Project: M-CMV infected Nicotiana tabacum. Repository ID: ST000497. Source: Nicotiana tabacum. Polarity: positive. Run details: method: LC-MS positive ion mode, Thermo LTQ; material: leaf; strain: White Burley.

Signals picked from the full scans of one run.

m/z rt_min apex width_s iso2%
394.3 4.58 3.3e5 2 5
399.4 4.58 1.6e5 2 8
95.6 4.58 1.3e5 3 -
293.3 4.60 6.9e4 2 -
288.1 4.60 7.5e4 2 -
199.1 4.61 1.3e5 2 -
805.4 4.61 1.0e5 2 13
226.1 4.62 7.5e6 2 4
209.2 4.62 9.3e5 2 -
210.2 4.62 3.0e5 2 -
433.6 4.62 7.7e4 2 -
208.2 4.62 6.2e5 2 -
231.2 4.62 3.6e5 2 7
207.2 4.62 8.1e4 2 -
224.5 4.63 8.1e4 2 -
490.2 4.64 4.0e5 2 5
495.3 4.64 7.9e4 3 13
390.1 4.64 8.2e4 2 -
389.2 4.64 7.0e4 2 -
794.3 4.65 1.2e5 5 -
502.2 4.66 2.3e5 2 7
697.6 4.66 1.4e5 2 12
507.5 4.66 1.4e5 2 9
692.4 4.66 1.4e5 2 9
315.2 4.67 1.2e5 2 -
336.3 4.67 7.6e4 2 -
331.1 4.68 2.1e5 2 -
314.2 4.68 1.9e5 2 -
332.1 4.68 9.9e4 2 -
268.3 4.68 8.3e4 2 -
466.1 4.69 7.1e4 2 -
479.4 4.71 9.5e4 2 9
96.1 4.74 4.4e5 7 -
507.5 4.75 3.4e5 2 7
502.1 4.75 3.4e5 2 6
287.2 4.75 9.6e4 2 -
805.4 4.76 3.4e5 2 13
95.5 4.76 1.0e5 5 -
827.5 4.76 1.0e5 2 14
274.4 4.77 6.6e5 2 3
